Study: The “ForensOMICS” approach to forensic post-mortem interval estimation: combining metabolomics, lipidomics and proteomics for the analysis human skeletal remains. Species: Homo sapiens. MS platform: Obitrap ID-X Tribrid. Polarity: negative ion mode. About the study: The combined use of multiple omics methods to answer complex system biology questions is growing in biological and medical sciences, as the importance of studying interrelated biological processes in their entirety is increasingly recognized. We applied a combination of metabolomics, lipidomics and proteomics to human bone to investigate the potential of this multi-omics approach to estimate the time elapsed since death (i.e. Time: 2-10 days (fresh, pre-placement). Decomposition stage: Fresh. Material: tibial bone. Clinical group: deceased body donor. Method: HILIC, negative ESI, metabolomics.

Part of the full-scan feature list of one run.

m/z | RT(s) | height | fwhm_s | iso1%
1062.746 | 526 | 3.5e4 | 14 | -
668.581 | 526 | 3.4e4 | 5 | -
1090.727 | 526 | 3.3e4 | 10 | -
379.920 | 526 | 2.9e4 | 19 | -
582.878 | 527 | 1.2e5 | 30 | -
520.908 | 527 | 1.1e5 | 32 | -
838.611 | 527 | 1.1e5 | 6 | -
572.849 | 527 | 5.8e4 | 16 | -
1111.719 | 527 | 4.9e4 | 9 | 63
925.696 | 527 | 3.9e4 | 9 | 80
833.563 | 527 | 3.4e4 | 14 | -
406.305 | 527 | 3.4e4 | 29 | -
980.701 | 527 | 9.6e4 | 15 | -
1057.710 | 527 | 5.0e4 | 13 | 73
695.580 | 528 | 6.3e4 | 4 | 50
712.835 | 528 | 4.2e4 | 20 | -
798.591 | 528 | 3.4e4 | 20 | -
776.600 | 528 | 3.2e4 | 4 | -
721.410 | 528 | 3.0e4 | 20 | -
698.584 | 528 | 1.1e5 | 6 | -
699.587 | 528 | 8.8e4 | 6 | 63
1032.738 | 528 | 6.9e4 | 33 | -
644.848 | 528 | 6.3e4 | 17 | -
1040.742 | 528 | 5.8e4 | 30 | -
1019.770 | 528 | 5.0e4 | 7 | -
362.939 | 528 | 4.8e4 | 33 | -
718.852 | 528 | 4.0e4 | 28 | -
1050.749 | 528 | 3.7e4 | 28 | -
933.658 | 528 | 3.7e4 | 16 | -
763.457 | 528 | 3.2e4 | 16 | -
1076.764 | 528 | 3.0e4 | 13 | -
791.638 | 529 | 9.4e4 | 5 | 59
368.888 | 529 | 7.7e4 | 32 | -
754.547 | 529 | 6.8e4 | 21 | -
877.550 | 529 | 6.6e4 | 20 | -
588.895 | 529 | 6.4e4 | 31 | -
772.374 | 529 | 6.3e4 | 10 | 55
927.697 | 529 | 4.9e4 | 8 | -
1045.739 | 529 | 4.4e4 | 6 | -
614.526 | 529 | 4.2e4 | 5 | -
960.675 | 529 | 4.1e4 | 17 | -
797.398 | 529 | 4.0e4 | 30 | -
725.604 | 529 | 3.9e4 | 6 | -
864.653 | 529 | 3.8e4 | 5 | -
730.328 | 529 | 3.7e4 | 29 | -
640.837 | 529 | 3.7e4 | 17 | -
921.597 | 529 | 3.1e4 | 13 | -
676.392 | 529 | 2.9e4 | 13 | -
629.545 | 530 | 1.1e5 | 5 | 38
726.532 | 530 | 9.6e4 | 5 | 57
576.861 | 530 | 8.7e4 | 29 | -
504.862 | 530 | 6.0e4 | 16 | -
680.543 | 530 | 5.3e4 | 5 | -
656.882 | 530 | 3.4e4 | 23 | -
421.278 | 530 | 3.3e4 | 12 | -
633.341 | 530 | 3.3e4 | 14 | -
721.596 | 530 | 1.4e5 | 5 | 46
839.618 | 530 | 9.6e4 | 14 | -
872.679 | 530 | 8.8e4 | 5 | 54
867.639 | 530 | 6.4e4 | 13 | -
510.879 | 530 | 6.2e4 | 23 | -
979.746 | 530 | 5.5e4 | 21 | -
953.723 | 530 | 4.8e4 | 17 | 71
1034.755 | 530 | 4.7e4 | 19 | -
672.568 | 531 | 9.2e4 | 5 | 45
755.544 | 531 | 7.2e4 | 21 | 48
751.606 | 531 | 7.0e4 | 5 | -
578.866 | 531 | 3.6e4 | 18 | -
862.649 | 531 | 3.2e4 | 9 | -
1006.696 | 531 | 9.1e4 | 5 | -
626.545 | 531 | 7.7e4 | 3 | 41
780.563 | 531 | 4.9e4 | 21 | -
1008.691 | 531 | 4.8e4 | 4 | 72
631.344 | 531 | 3.5e4 | 21 | -
755.350 | 531 | 3.3e4 | 13 | -
1152.695 | 532 | 9.5e4 | 5 | 52
1033.750 | 532 | 9.0e4 | 16 | -
723.532 | 532 | 8.7e4 | 5 | 63
1074.678 | 532 | 4.1e4 | 5 | -
1045.705 | 532 | 3.7e4 | 17 | -
752.409 | 532 | 3.6e4 | 20 | -
764.453 | 532 | 3.2e4 | 15 | -
1146.677 | 532 | 3.1e4 | 4 | -
707.579 | 532 | 3.1e4 | 6 | -
846.667 | 532 | 9.7e4 | 5 | 55
372.899 | 532 | 8.6e4 | 35 | -
878.552 | 532 | 6.0e4 | 18 | 59
673.391 | 532 | 4.4e4 | 19 | -
813.601 | 532 | 3.5e4 | 12 | -
844.412 | 532 | 3.1e4 | 17 | -
694.537 | 532 | 3.0e4 | 18 | -
656.581 | 532 | 2.9e4 | 6 | -
559.305 | 532 | 2.9e4 | 3 | -
509.350 | 533 | 4.0e4 | 21 | -
753.545 | 534 | 1.3e5 | 21 | -
982.676 | 534 | 4.4e4 | 3 | -
868.635 | 534 | 3.6e4 | 9 | -
980.682 | 534 | 8.4e4 | 4 | -
814.638 | 534 | 7.3e4 | 5 | -
1126.681 | 534 | 6.9e4 | 4 | 62
374.905 | 534 | 6.3e4 | 33 | -
664.585 | 534 | 4.9e4 | 4 | -
720.568 | 534 | 3.4e4 | 16 | -
411.268 | 534 | 3.3e4 | 23 | -
886.459 | 534 | 3.0e4 | 14 | -
640.542 | 534 | 2.9e4 | 2 | -
876.662 | 535 | 7.7e4 | 11 | -
957.730 | 535 | 7.3e4 | 12 | 70
874.609 | 535 | 6.0e4 | 16 | -
951.695 | 535 | 4.5e4 | 6 | -
911.675 | 535 | 3.2e4 | 5 | -
1060.768 | 535 | 3.0e4 | 5 | -
614.526 | 535 | 1.0e5 | 5 | 49
1006.716 | 535 | 5.2e4 | 5 | -
641.544 | 535 | 5.1e4 | 3 | -
739.535 | 535 | 5.0e4 | 15 | -
377.299 | 535 | 3.4e4 | 7 | -
625.448 | 535 | 3.0e4 | 4 | -
1129.619 | 537 | 1.1e5 | 5 | 54
1191.589 | 537 | 6.3e4 | 5 | 51
819.657 | 537 | 4.5e4 | 5 | -
1035.766 | 537 | 4.4e4 | 9 | -
974.665 | 537 | 3.1e4 | 5 | -
1123.603 | 537 | 1.3e5 | 5 | 65
972.657 | 537 | 8.2e4 | 16 | -
1051.602 | 537 | 5.5e4 | 3 | 53
694.596 | 537 | 5.0e4 | 5 | -
1059.767 | 537 | 3.8e4 | 20 | -
983.616 | 538 | 1.3e5 | 6 | 60
942.644 | 538 | 7.1e4 | 5 | -
931.614 | 538 | 5.4e4 | 13 | 73
941.631 | 538 | 5.3e4 | 5 | -
896.686 | 538 | 4.7e4 | 17 | 67
1005.601 | 538 | 4.3e4 | 7 | 74
1009.617 | 538 | 4.2e4 | 5 | -
666.557 | 538 | 4.1e4 | 7 | -
1075.762 | 538 | 4.1e4 | 8 | -
954.701 | 538 | 4.0e4 | 4 | -
1045.586 | 538 | 3.6e4 | 5 | -
583.213 | 538 | 3.4e4 | 35 | -
638.570 | 538 | 3.4e4 | 8 | -
1197.608 | 538 | 3.4e4 | 5 | -
1119.590 | 538 | 3.1e4 | 5 | -
874.661 | 538 | 1.3e5 | 6 | -
858.576 | 538 | 1.1e5 | 6 | 40
937.732 | 538 | 5.5e4 | 5 | 64
840.655 | 538 | 4.6e4 | 4 | -
858.595 | 538 | 4.4e4 | 5 | -
857.382 | 538 | 3.6e4 | 2 | -
1189.946 | 538 | 3.4e4 | 3 | -
1010.633 | 538 | 3.3e4 | 7 | -
978.606 | 539 | 3.3e4 | 6 | -
747.611 | 539 | 3.0e4 | 3 | -
864.817 | 539 | 7.3e4 | 2 | 46
761.569 | 539 | 6.1e4 | 4 | 66
1020.776 | 539 | 5.0e4 | 13 | -
844.630 | 539 | 3.9e4 | 7 | -
469.127 | 540 | 3.4e4 | 12 | -
904.693 | 540 | 3.2e4 | 12 | -
1166.773 | 541 | 9.3e4 | 5 | 79
745.587 | 541 | 8.9e4 | 9 | -
824.917 | 541 | 4.0e4 | 5 | 64
905.667 | 541 | 3.9e4 | 11 | -
905.599 | 541 | 3.5e4 | 6 | -
964.758 | 541 | 3.0e4 | 5 | -
870.664 | 541 | 8.5e4 | 5 | 51
833.615 | 541 | 6.3e4 | 5 | -
838.479 | 541 | 4.3e4 | 5 | -
980.589 | 541 | 4.2e4 | 5 | -
769.620 | 542 | 8.9e4 | 6 | 62
945.638 | 542 | 5.7e4 | 6 | 66
1171.595 | 542 | 3.2e4 | 3 | -
895.577 | 542 | 2.9e4 | 8 | -
883.620 | 542 | 9.7e4 | 5 | 55
957.602 | 542 | 8.4e4 | 5 | 54
842.640 | 542 | 8.4e4 | 5 | -
860.628 | 542 | 5.5e4 | 5 | 44
980.745 | 542 | 5.0e4 | 17 | -
1025.588 | 542 | 3.9e4 | 5 | -
807.426 | 542 | 3.0e4 | 14 | -
817.653 | 543 | 1.1e5 | 11 | 62
1031.774 | 543 | 8.1e4 | 23 | 76
1097.588 | 543 | 8.0e4 | 6 | 51
1103.605 | 543 | 7.5e4 | 6 | 51
1019.772 | 543 | 7.4e4 | 12 | -
1033.752 | 543 | 7.0e4 | 10 | -
439.352 | 543 | 5.4e4 | 13 | -
863.658 | 543 | 5.3e4 | 16 | -
1165.574 | 543 | 4.0e4 | 6 | 84
674.609 | 543 | 3.2e4 | 3 | -
893.668 | 543 | 1.1e5 | 6 | 73
979.589 | 543 | 3.8e4 | 6 | -
726.623 | 544 | 1.4e5 | 4 | 43
1050.749 | 544 | 4.3e4 | 6 | -
700.607 | 545 | 1.1e5 | 5 | -
600.373 | 545 | 7.5e4 | 72 | -
958.717 | 545 | 6.2e4 | 5 | -
960.717 | 545 | 5.7e4 | 5 | -
988.790 | 545 | 4.1e4 | 13 | -
1044.696 | 545 | 3.7e4 | 17 | -
